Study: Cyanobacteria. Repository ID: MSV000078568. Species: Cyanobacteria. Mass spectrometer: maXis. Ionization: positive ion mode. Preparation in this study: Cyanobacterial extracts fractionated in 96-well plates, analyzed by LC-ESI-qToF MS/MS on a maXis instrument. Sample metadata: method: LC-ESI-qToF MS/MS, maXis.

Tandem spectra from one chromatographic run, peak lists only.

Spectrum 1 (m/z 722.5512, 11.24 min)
722.5502	100
719.8201	22
226.9506	19
718.8094	16
592.8890	13
710.9558	12
527.3321	12
707.2036	11
718.4485	11
707.9236	11

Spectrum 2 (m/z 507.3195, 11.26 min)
507.3249	100
437.2365	36
505.3212	19
371.8297	15
285.2294	15
441.2944	15
304.9692	13
505.2611	13
127.1477	13
243.9459	12

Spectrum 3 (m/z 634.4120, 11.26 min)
634.4109	100
430.9161	34
226.9512	32
158.9626	27
362.9265	23
498.8980	15
569.3120	15
632.4942	14
631.2737	14
632.2835	14

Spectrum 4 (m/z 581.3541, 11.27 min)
539.3127	100
142.9386	69
579.3510	28
144.9335	21
541.3022	17
578.6471	16
540.3180	15
158.9635	11
339.3484	10
174.1596	9

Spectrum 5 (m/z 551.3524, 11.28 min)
551.3550	100
481.2632	25
548.3605	11
464.5163	10
482.2653	7
503.2420	7
199.0575	6
549.4210	6
199.1022	6
287.1484	6

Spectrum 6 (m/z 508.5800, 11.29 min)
508.5803	100
469.3213	17
441.3026	16
226.9537	14
202.0508	9
437.2414	9
438.2419	9
505.3306	9
254.2805	9
505.1934	9

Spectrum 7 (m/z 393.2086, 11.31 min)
393.2092	100
158.9659	12
391.2038	8
149.0218	5
391.1748	5
285.0579	5
263.0954	4
254.0262	4
391.0218	4
391.2790	4

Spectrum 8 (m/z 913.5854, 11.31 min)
913.5891	100
226.9521	9
660.3698	9
430.9197	8
158.9624	7
910.7805	7
522.5804	7
469.3274	6
752.5197	6
300.8972	6

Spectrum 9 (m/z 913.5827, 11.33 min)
913.5860	100
659.3564	21
911.5900	10
232.9110	10
164.9194	7
909.6293	7
522.5918	7
660.3440	7
846.6425	7
911.7342	6

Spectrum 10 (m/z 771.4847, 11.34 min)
771.4844	100
226.9517	31
158.9673	28
498.8956	28
430.9133	17
769.6377	14
769.4765	12
566.8914	12
634.4076	11
732.9880	11

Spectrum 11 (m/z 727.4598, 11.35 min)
727.4631	100
686.4366	16
657.3566	14
725.5164	13
685.4420	12
687.4367	12
666.1324	11
725.3986	11
158.9632	11
592.8187	9

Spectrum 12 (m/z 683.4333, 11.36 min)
683.4346	100
680.4581	16
617.5447	8
613.3387	7
551.4680	7
681.4459	7
612.5004	7
379.9128	6
392.3922	6
475.2842	6
